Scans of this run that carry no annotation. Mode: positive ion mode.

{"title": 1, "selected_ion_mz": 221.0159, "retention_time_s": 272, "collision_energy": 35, "mz_values": [53.0214,98.9886,100.0747,107.9709,135.9811,192.1110,198.0001,201.1700], "intensity_values": [184,171,219,183,281,189,999,182]}

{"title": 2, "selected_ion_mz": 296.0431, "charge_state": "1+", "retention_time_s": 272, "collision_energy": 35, "mz_values": [70.0645,116.0521,135.9812,152.0120,158.9966,198.0000,221.0159,267.0034,283.0062], "intensity_values": [16,30,57,18,24,999,363,161,15]}

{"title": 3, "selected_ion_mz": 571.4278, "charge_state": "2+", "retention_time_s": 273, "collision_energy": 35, "mz_values": [133.0852,147.3456,147.3553,147.3644,147.3741,173.4609,177.1113,199.6266,221.1373,741.4674], "intensity_values": [999,218,269,217,224,299,616,168,364,180]}

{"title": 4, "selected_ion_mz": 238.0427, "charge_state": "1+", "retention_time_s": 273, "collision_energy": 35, "mz_values": [138.9922,162.0082,198.0001,238.0425], "intensity_values": [787,254,999,473]}

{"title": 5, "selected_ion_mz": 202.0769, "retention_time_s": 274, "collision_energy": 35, "mz_values": [69.9104,95.0542,132.9663,160.1474,202.0769], "intensity_values": [34,33,44,36,999]}

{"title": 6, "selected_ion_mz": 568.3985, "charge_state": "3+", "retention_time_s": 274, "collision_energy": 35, "mz_values": [173.4626,177.1113,298.8908,551.4487,937.6724,1018.6841,1330.1305,1420.5122,1486.2604,1547.7688], "intensity_values": [569,357,329,999,404,343,369,353,336,415]}

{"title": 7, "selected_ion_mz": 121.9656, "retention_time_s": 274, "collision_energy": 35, "mz_values": [50.4023,50.5137,54.2114,67.3916,80.0490,82.7405], "intensity_values": [640,634,728,710,999,690]}

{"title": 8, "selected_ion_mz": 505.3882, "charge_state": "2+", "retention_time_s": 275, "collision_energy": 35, "mz_values": [133.0852,173.4606,177.1114,221.1369,362.2222,486.5568,503.3060,547.3317,591.3593,718.8439], "intensity_values": [477,999,342,134,157,94,96,88,120,109]}

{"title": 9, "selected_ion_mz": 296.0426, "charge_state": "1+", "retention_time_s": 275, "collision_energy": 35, "mz_values": [59.0785,70.0648,88.9151,157.0575,183.0119,198.0001,214.8112,221.0159,267.0020], "intensity_values": [56,69,53,62,75,999,59,341,98]}

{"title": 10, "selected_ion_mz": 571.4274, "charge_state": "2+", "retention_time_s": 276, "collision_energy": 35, "mz_values": [133.0853,134.0883,145.6254,156.7354,173.4605,177.1113,221.1375,259.1232,309.1912,935.2313], "intensity_values": [345,102,66,69,999,217,146,73,76,91]}

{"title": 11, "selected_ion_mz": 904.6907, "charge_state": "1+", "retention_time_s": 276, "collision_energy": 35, "mz_values": [117.0576,127.9046,133.0853,147.9442,283.7309,392.6783,459.4755,481.8483,556.2238,888.6617], "intensity_values": [339,238,741,347,370,346,456,463,473,999]}

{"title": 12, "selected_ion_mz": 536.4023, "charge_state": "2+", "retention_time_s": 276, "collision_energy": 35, "mz_values": [133.0853,173.4622,177.1115,221.6390,227.9102,297.2213,489.8041,572.1993,618.3399,1028.9042], "intensity_values": [999,500,594,370,335,257,310,260,293,322]}

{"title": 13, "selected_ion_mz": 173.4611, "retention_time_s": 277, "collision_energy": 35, "mz_values": [70.9017,85.0862,91.0744,162.8470], "intensity_values": [957,992,829,999]}

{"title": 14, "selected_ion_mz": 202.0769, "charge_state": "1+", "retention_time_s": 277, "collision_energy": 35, "mz_values": [161.8541,195.8627,202.0770], "intensity_values": [34,34,999]}

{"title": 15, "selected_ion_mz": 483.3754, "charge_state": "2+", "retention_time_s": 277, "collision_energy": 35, "mz_values": [133.0852,173.4554,173.4648,177.1111,260.5119,283.1736,340.2073,473.6592,720.2880,735.4028], "intensity_values": [676,410,999,354,186,257,189,191,187,180]}

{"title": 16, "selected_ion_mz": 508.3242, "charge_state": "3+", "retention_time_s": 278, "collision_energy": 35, "mz_values": [133.0852,173.4623,177.1115,199.1247,221.1381,260.8928,491.4286,629.5560,964.8268,1268.1034], "intensity_values": [996,971,745,422,362,266,999,236,274,273]}

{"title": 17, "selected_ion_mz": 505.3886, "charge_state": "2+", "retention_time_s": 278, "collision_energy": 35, "mz_values": [133.0853,155.0981,173.4566,173.4668,177.1114,199.1247,221.1373,362.2211,779.9257,952.7913], "intensity_values": [999,167,637,412,428,304,229,242,144,151]}

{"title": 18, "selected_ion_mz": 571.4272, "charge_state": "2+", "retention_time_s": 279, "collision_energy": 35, "mz_values": [133.0853,134.0887,173.4557,173.4647,177.1114,221.1372,315.6234,333.8820,341.3407,563.4165], "intensity_values": [999,158,443,949,612,180,162,156,191,360]}

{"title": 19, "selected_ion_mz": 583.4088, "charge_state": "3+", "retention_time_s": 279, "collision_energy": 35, "mz_values": [173.4583,173.4676,245.2608,435.9080,444.4470,453.7375,538.5361,560.1823,763.6788,915.5747], "intensity_values": [999,194,95,79,94,91,196,84,87,90]}

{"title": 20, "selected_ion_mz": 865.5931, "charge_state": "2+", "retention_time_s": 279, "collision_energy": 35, "mz_values": [147.3394,147.3479,147.3567,147.3653,147.3743,173.4603,773.7056,1227.7998,1430.2230,1563.6337], "intensity_values": [450,678,999,566,612,799,467,478,481,516]}

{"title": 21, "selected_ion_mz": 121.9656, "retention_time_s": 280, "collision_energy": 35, "mz_values": [53.0107,53.0778,53.0795,68.9007], "intensity_values": [873,918,999,875]}

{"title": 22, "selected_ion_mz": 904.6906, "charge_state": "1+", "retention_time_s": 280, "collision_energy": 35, "mz_values": [129.0352,133.0851,221.8300,223.0023,288.7921,469.2076,612.3043,644.5203,663.4810,888.6608], "intensity_values": [468,999,566,659,568,599,566,564,589,819]}

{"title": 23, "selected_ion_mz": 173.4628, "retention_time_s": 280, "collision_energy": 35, "mz_values": [54.1504,54.4941,54.9612,57.1674,63.4159,72.0804,76.3211,81.7794,89.1097,91.6115], "intensity_values": [817,734,870,858,844,999,822,804,767,972]}

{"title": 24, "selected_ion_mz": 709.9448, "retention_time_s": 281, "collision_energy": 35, "mz_values": [87.0442,89.0599,131.0703,133.0863,177.1129,221.1389,243.1517,550.6182,553.7404,664.4603], "intensity_values": [238,999,141,634,357,146,117,127,112,259]}

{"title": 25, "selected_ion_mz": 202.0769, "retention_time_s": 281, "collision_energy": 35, "mz_values": [72.8900,73.0654,76.9379,126.0714,202.0769], "intensity_values": [26,29,30,35,999]}

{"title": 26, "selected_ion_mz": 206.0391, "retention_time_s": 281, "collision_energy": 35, "mz_values": [62.9815,66.0926,71.0187,73.9780,88.0211,96.9282,116.0521,135.0576,162.0133,192.0708], "intensity_values": [328,301,328,294,481,297,381,337,999,305]}

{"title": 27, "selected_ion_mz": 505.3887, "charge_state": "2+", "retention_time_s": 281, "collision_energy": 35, "mz_values": [132.9514,133.0854,173.4618,177.1114,202.4492,221.1378,260.3451,264.1000,362.2192,449.1757], "intensity_values": [108,399,999,127,109,164,103,102,107,112]}

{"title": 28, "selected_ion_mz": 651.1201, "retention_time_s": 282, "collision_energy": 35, "mz_values": [87.0435,89.0592,118.0653,133.0854,177.1110,406.8075,420.4539], "intensity_values": [449,999,338,904,509,346,334]}

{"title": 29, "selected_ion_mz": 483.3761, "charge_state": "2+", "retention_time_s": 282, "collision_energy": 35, "mz_values": [133.0852,144.2007,173.4606,177.1114,213.7482,283.1742,293.1111,422.2505,674.4559,917.3312], "intensity_values": [285,107,999,246,99,196,104,102,123,112]}

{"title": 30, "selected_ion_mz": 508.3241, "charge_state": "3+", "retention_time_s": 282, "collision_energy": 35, "mz_values": [133.0854,147.3539,147.3630,147.3727,173.4598,177.1113,199.1239,221.1375,491.4297,1007.2827], "intensity_values": [939,428,439,320,431,585,298,526,999,272]}

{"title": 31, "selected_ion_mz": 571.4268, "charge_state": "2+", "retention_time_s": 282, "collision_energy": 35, "mz_values": [133.0853,173.4608,177.1113,321.2581,346.1703,470.9447,530.5460,563.4154,636.3898,1059.4812], "intensity_values": [497,999,288,123,101,107,102,191,127,117]}

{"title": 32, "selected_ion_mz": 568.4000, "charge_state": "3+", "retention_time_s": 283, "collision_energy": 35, "mz_values": [173.4598,177.1108,221.1377,241.7575,428.5344,440.1243,519.0688,551.4479,1116.4331,1256.6671], "intensity_values": [999,184,157,103,103,109,107,293,113,113]}

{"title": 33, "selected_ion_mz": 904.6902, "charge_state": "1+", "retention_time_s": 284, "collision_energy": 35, "mz_values": [95.9441,109.8982,133.0852,188.0298,192.8187,198.8239,401.7892,515.3615,557.3014,888.6671], "intensity_values": [271,280,999,403,403,443,435,459,451,701]}

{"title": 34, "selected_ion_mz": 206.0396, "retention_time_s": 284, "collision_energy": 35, "mz_values": [62.9814,76.9108,116.0522,162.0132,177.1665,206.0390], "intensity_values": [335,169,380,999,162,294]}

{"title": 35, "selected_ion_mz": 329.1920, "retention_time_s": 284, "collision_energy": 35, "mz_values": [59.0600,98.9837,184.0518,202.0199,268.2629,317.7921], "intensity_values": [815,999,92,80,208,81]}

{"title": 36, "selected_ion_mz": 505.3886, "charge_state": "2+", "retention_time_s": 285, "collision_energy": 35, "mz_values": [133.0852,173.4555,173.4650,177.1114,221.1376,362.2211,370.7343,503.3055,779.0434,906.7083], "intensity_values": [999,561,967,451,172,440,161,181,169,184]}

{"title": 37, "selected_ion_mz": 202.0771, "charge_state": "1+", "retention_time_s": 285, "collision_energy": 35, "mz_values": [55.9377,84.8993,118.8938,175.9383,189.0370,202.0769], "intensity_values": [33,36,31,42,39,999]}

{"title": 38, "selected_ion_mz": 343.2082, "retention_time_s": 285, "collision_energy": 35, "mz_values": [63.7099,78.2115,86.6984,128.0699,132.3680,173.4559,173.4655,240.2315,291.4135,301.0965], "intensity_values": [199,213,191,486,215,856,999,420,201,206]}

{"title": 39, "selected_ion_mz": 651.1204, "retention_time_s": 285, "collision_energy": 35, "mz_values": [82.0643,87.0434,89.0593,128.1493,133.0851,176.8454,497.8113,503.3311,637.9554], "intensity_values": [464,440,887,490,999,401,422,449,408]}

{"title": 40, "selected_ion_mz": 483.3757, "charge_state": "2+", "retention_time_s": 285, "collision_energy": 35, "mz_values": [133.0853,147.3307,147.3595,147.3799,173.4601,177.1115,283.1736,284.1786,684.0859,743.5344], "intensity_values": [999,328,425,325,451,691,434,341,350,305]}

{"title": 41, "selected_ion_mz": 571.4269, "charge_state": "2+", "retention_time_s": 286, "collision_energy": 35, "mz_values": [117.0910,133.0852,134.0890,173.4549,173.4639,177.1115,221.1375,265.2030,383.0150,1037.1978], "intensity_values": [139,999,157,273,678,368,349,146,157,147]}

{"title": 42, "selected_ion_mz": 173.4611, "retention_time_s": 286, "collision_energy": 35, "mz_values": [85.8761,96.8817,151.1360,151.1937], "intensity_values": [864,910,945,999]}

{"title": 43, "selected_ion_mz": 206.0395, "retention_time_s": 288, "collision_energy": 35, "mz_values": [57.0114,59.9900,88.0211,89.9960,116.0524,162.0133,204.1593], "intensity_values": [327,315,509,335,420,999,300]}

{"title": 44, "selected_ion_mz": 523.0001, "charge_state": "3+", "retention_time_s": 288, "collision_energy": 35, "mz_values": [133.0852,170.7930,173.4554,173.4650,177.1115,221.1375,251.7433,314.1550,395.0790,933.7192], "intensity_values": [999,156,477,800,386,380,176,201,211,193]}

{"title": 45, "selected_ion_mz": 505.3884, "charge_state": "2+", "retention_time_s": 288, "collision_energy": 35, "mz_values": [133.0852,173.4615,177.1112,199.1250,221.1382,362.2224,362.7225,459.2793,573.3786,860.6660], "intensity_values": [820,999,318,160,215,246,191,132,132,149]}

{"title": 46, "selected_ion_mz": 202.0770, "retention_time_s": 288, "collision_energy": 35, "mz_values": [53.0351,55.0535,85.0612,113.9981,202.0769], "intensity_values": [28,22,28,33,999]}

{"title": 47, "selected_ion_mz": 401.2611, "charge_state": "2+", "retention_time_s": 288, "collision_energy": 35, "mz_values": [89.0593,133.0850,147.3439,147.3536,147.3628,147.3734,173.4612,237.7075,356.4045,616.6191], "intensity_values": [984,649,656,866,801,617,999,601,659,642]}

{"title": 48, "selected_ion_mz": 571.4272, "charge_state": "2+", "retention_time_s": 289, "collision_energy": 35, "mz_values": [133.0852,147.3398,147.3498,147.3599,147.3686,173.4649,177.1111,199.6261,221.1377,428.7621], "intensity_values": [999,149,152,203,177,158,398,151,369,174]}

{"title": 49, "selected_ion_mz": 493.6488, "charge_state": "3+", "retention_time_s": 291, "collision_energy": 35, "mz_values": [133.0853,173.4551,173.4644,177.1115,199.1246,221.1373,471.7945,915.5822,1231.1506,1365.5669], "intensity_values": [548,367,999,352,176,270,270,183,190,229]}

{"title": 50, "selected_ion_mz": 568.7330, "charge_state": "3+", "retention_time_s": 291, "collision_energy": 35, "mz_values": [173.4548,173.4642,177.1114,221.1372,465.4880,551.4493,703.2850,1123.8002,1414.2245,1660.0807], "intensity_values": [411,896,458,282,259,999,264,296,337,292]}

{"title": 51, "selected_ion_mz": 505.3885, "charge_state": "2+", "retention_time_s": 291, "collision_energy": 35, "mz_values": [117.0903,133.0852,173.4547,173.4637,177.1112,221.1373,362.2218,503.3049,591.3544,846.2112], "intensity_values": [128,939,300,999,426,224,416,135,155,147]}

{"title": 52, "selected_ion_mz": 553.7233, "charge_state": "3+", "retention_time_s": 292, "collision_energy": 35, "mz_values": [173.4583,221.1373,232.1288,285.0072,355.0689,428.6149,489.9120,601.7736,644.4223,889.6171], "intensity_values": [623,820,564,557,999,655,708,606,522,572]}

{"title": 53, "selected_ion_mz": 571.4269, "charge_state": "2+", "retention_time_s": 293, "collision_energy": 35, "mz_values": [133.0853,173.4560,173.4647,177.1113,199.1238,199.6273,372.2654,429.2628,460.2101,505.6089], "intensity_values": [999,205,256,554,147,158,138,181,141,163]}

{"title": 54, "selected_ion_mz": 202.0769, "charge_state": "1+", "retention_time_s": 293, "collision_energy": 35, "mz_values": [58.9116,73.0362,117.8774,137.9160,165.0506,202.0768], "intensity_values": [32,28,32,30,35,999]}

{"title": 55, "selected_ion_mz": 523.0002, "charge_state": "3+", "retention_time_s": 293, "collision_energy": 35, "mz_values": [133.0853,173.4561,173.4651,177.1114,210.5413,221.1374,224.6540,351.9634,398.8305,649.0515], "intensity_values": [999,468,667,490,189,330,186,193,194,214]}

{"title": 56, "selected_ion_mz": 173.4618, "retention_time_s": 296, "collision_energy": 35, "mz_values": [53.0189,56.6048,61.7568,63.5817,66.6451,67.9704,96.0878], "intensity_values": [862,836,918,936,999,859,902]}

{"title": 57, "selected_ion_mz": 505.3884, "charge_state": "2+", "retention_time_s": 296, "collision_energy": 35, "mz_values": [133.0852,164.0160,173.4588,177.1112,177.2387,221.1375,243.9954,258.7492,362.2221,549.7106], "intensity_values": [999,119,329,365,113,272,124,113,191,128]}

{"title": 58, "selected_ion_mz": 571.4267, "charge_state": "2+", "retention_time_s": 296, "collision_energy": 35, "mz_values": [133.0852,173.4633,177.1113,428.7620,500.9044,563.4176,609.7604,680.4178,705.6016,1007.7148], "intensity_values": [649,999,220,218,123,138,108,112,112,119]}

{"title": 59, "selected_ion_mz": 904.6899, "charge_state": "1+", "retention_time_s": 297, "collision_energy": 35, "mz_values": [95.1064,99.8503,133.0852,149.0710,164.1148,486.2981,597.6544,637.5438,888.6675], "intensity_values": [210,235,600,332,391,398,454,551,999]}

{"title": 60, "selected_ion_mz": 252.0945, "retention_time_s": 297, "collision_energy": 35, "mz_values": [89.9219,99.0303,112.1228,117.0300,222.0842,235.7674,252.0945], "intensity_values": [100,93,99,136,108,112,999]}

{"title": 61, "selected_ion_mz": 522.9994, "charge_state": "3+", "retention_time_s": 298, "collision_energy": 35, "mz_values": [133.0853,147.3430,147.3505,147.3601,147.3696,173.4642,177.1112,983.8370,1285.5425,1337.0088], "intensity_values": [999,269,336,620,464,343,333,289,265,278]}

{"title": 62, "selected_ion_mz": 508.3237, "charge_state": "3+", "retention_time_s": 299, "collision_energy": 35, "mz_values": [133.0852,147.3480,147.3555,147.3657,147.3750,173.4604,177.1111,199.1247,221.1374,491.4287], "intensity_values": [999,293,420,298,235,382,352,224,248,779]}

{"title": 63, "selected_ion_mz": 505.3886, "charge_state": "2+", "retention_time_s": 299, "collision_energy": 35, "mz_values": [133.0853,173.4557,173.4650,177.1113,199.1238,221.1371,362.2215,362.7216,503.3050,534.0612], "intensity_values": [999,408,617,416,194,186,377,141,191,143]}

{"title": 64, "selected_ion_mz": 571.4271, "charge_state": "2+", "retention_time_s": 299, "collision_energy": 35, "mz_values": [133.0852,173.4612,177.1112,221.1371,299.6614,341.3425,481.1309,550.2217,563.4168,993.7368], "intensity_values": [733,999,453,132,116,99,105,99,222,122]}

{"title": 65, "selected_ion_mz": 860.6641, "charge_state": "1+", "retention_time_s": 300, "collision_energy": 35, "mz_values": [111.8504,118.8892,133.0852,142.0853,334.8411,443.9873,504.4912,585.8553,668.4338], "intensity_values": [393,439,999,502,675,799,803,820,692]}

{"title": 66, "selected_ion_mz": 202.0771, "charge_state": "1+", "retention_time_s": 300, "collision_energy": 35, "mz_values": [71.0679,83.8691,87.0460,88.0390,102.9735,141.0520,161.0358,179.9773,202.0770], "intensity_values": [38,31,32,44,32,33,34,32,999]}

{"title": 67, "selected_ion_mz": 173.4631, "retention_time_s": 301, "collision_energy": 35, "mz_values": [50.7583,50.9743,53.4476,54.9592,65.8792,71.6433,75.6015,137.4669,150.6160,154.1464], "intensity_values": [897,853,870,877,906,999,904,909,926,917]}

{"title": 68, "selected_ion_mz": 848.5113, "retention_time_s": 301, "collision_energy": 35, "mz_values": [89.0592,89.9862,91.8903,105.0693,107.1365,109.9615,133.0847,322.9327,522.8008,842.8737], "intensity_values": [664,420,431,811,653,505,748,863,999,893]}

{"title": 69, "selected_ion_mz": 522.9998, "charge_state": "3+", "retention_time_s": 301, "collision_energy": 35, "mz_values": [133.0853,173.4545,173.4635,177.1117,325.0930,356.8506,391.8076,567.5126,611.0434,732.9239], "intensity_values": [485,167,999,242,118,123,140,142,143,129]}

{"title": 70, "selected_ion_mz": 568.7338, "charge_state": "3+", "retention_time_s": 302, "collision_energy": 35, "mz_values": [173.4587,177.1118,199.1250,247.1237,252.8300,284.6460,409.6204,535.1929,551.4477,634.8768], "intensity_values": [999,102,73,73,71,68,76,78,154,74]}

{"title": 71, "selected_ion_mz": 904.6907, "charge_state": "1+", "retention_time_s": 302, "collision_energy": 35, "mz_values": [133.0854,153.8968,162.8037,177.1118,179.8732,255.0405,348.3543,655.9220,787.2715,805.1668], "intensity_values": [882,712,666,874,690,776,799,960,931,999]}

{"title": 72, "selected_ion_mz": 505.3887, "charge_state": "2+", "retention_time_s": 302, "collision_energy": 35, "mz_values": [133.0854,173.4604,177.1114,199.1238,221.1379,243.1503,360.3884,362.2222,451.6850,1009.4821], "intensity_values": [869,999,445,113,328,128,109,390,128,117]}

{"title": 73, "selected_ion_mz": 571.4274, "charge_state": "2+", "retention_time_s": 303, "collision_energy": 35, "mz_values": [133.0853,134.0886,173.4611,177.1113,221.1379,247.6961,333.7015,514.2276,563.4156,832.5205], "intensity_values": [999,159,295,425,310,127,128,286,218,147]}

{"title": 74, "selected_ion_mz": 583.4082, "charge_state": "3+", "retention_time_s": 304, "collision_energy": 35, "mz_values": [173.4552,173.4650,177.1111,200.4598,298.7113,311.7471,502.7813,538.5356,731.8848,1346.3280], "intensity_values": [504,999,212,140,206,165,176,183,169,196]}

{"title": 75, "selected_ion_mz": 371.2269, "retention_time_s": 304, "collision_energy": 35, "mz_values": [64.9157,72.0807,89.0593,117.8892,133.0858,268.2632,321.1178], "intensity_values": [802,779,901,802,810,999,838]}

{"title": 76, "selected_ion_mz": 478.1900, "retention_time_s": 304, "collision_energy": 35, "mz_values": [89.0591,151.8305,273.7087,279.7077,280.1259,291.8150,351.9977,361.1472,386.3722,478.1896], "intensity_values": [31,24,31,21,65,23,22,92,23,999]}

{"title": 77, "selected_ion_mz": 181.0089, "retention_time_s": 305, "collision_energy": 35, "mz_values": [56.0869,61.9035,75.9521,114.8950,121.0753,148.1398,152.0168,181.0092], "intensity_values": [241,258,245,261,552,311,264,999]}

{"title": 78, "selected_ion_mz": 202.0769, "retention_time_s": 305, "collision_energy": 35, "mz_values": [57.9839,114.0544,173.0965,202.0769], "intensity_values": [35,35,29,999]}

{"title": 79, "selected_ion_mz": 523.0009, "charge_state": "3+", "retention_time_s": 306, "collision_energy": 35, "mz_values": [133.0852,173.4612,177.1115,199.1247,221.1372,292.0535,359.0466,722.7361,840.1528,918.7132], "intensity_values": [999,493,687,522,359,296,286,316,305,303]}

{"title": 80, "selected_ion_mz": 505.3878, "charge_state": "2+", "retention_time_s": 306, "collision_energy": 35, "mz_values": [133.0852,173.4547,173.4638,177.1113,199.1242,221.1364,362.2217,374.8185,635.3864,706.3996], "intensity_values": [766,210,999,377,170,161,497,131,132,139]}

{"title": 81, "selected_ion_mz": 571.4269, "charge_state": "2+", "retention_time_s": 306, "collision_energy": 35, "mz_values": [133.0852,173.4568,173.4649,177.1114,265.5031,361.2443,509.5455,514.2253,635.3890,735.0362], "intensity_values": [999,250,300,534,160,171,160,663,205,191]}

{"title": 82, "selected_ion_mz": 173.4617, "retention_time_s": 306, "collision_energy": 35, "mz_values": [53.0470,75.0694,97.0772,117.8856], "intensity_values": [629,667,999,772]}

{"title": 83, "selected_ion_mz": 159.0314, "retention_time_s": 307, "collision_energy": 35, "mz_values": [78.9833,115.0884,154.1911], "intensity_values": [999,917,879]}

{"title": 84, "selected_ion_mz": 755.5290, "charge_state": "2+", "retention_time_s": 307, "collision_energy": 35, "mz_values": [133.0853,173.4541,173.4636,177.1115,294.6986,446.1526,462.3468,505.6403,1050.1030,1474.5049], "intensity_values": [306,199,999,144,73,74,74,76,77,92]}

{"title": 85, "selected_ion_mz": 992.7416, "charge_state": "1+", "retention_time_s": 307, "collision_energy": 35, "mz_values": [286.7740,336.2766,408.0793,439.9632,448.5251,491.6512,631.3984,631.6800,656.3738,761.9681], "intensity_values": [746,765,735,841,796,999,782,809,923,893]}

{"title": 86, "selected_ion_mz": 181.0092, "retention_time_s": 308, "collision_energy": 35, "mz_values": [69.9042,72.0036,90.0850,121.0754,181.0087], "intensity_values": [242,303,275,286,999]}

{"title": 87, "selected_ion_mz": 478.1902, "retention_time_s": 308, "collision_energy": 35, "mz_values": [76.9602,89.0591,137.9092,155.1495,186.7874,215.1721,230.7762,337.1477,356.9804,478.1899], "intensity_values": [53,52,40,41,47,49,48,50,48,999]}

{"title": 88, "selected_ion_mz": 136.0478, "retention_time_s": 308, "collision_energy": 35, "mz_values": [60.0466,72.0030,117.0655,118.0644,136.0477], "intensity_values": [610,812,584,643,999]}

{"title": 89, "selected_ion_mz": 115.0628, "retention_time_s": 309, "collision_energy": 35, "mz_values": [70.0649,72.0439,73.0474,86.0709,87.0742,115.0627], "intensity_values": [75,66,165,89,224,999]}

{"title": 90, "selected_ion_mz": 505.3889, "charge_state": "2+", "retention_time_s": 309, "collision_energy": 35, "mz_values": [133.0852,147.3568,147.3674,173.4577,173.4644,177.1111,199.1236,221.1371,362.2199,547.3297], "intensity_values": [999,279,304,222,186,415,244,277,304,217]}

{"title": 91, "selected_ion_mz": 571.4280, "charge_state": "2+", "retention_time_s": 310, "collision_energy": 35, "mz_values": [133.0852,173.4563,173.4656,177.1115,221.1374,353.2169,514.2247,527.9895,699.1494,949.7254], "intensity_values": [999,272,293,460,171,155,376,147,166,156]}

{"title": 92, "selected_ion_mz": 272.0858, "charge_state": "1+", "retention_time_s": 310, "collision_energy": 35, "mz_values": [61.9870,110.8500,136.0475,147.8295,159.0270,177.9695], "intensity_values": [93,92,999,105,830,88]}

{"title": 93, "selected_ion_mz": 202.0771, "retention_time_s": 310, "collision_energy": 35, "mz_values": [60.9866,62.0615,202.0770], "intensity_values": [30,32,999]}

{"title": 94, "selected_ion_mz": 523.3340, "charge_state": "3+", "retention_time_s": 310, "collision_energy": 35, "mz_values": [133.0852,173.4626,177.1113,199.1244,221.1369,571.9869,651.2408,672.6104,1021.0950,1230.4154], "intensity_values": [351,999,154,95,118,89,84,87,92,84]}

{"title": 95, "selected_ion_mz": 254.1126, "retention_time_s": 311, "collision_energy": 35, "mz_values": [70.0648,95.1040,99.0277,208.1106], "intensity_values": [999,450,472,627]}

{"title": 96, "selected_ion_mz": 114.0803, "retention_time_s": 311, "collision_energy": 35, "mz_values": [72.0440,86.0709,104.0813], "intensity_values": [298,999,68]}

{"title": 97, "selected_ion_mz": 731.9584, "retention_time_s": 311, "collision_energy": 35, "mz_values": [87.0439,89.0599,105.0890,133.0863,177.1125,213.0587,221.1383,279.2206,307.3051,343.7885], "intensity_values": [232,999,130,887,277,143,185,144,137,128]}

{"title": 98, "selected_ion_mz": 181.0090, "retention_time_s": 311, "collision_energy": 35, "mz_values": [55.0466,66.9894,87.0102,102.0531,181.0090], "intensity_values": [397,408,439,398,999]}

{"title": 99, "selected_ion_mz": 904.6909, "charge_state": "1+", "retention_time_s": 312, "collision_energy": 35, "mz_values": [133.0850,163.8625,173.8554,244.1118,494.7983,506.3975,536.9736,545.5943,587.4739,634.9827], "intensity_values": [717,609,559,718,999,836,882,759,718,707]}

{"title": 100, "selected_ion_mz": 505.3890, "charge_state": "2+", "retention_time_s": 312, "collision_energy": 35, "mz_values": [103.0385,133.0853,173.4531,173.4636,177.1114,199.1241,221.1381,362.2212,700.5825,826.1707], "intensity_values": [267,999,236,753,441,192,274,503,195,176]}

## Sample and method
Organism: Homo sapiens
MS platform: Obitrap ID-X Tribrid
This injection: time: 2-10 days (fresh, pre-placement); material: tibial bone; decomposition stage: Fresh; method: HILIC, positive ESI, metabolomics; clinical group: deceased body donor
Study: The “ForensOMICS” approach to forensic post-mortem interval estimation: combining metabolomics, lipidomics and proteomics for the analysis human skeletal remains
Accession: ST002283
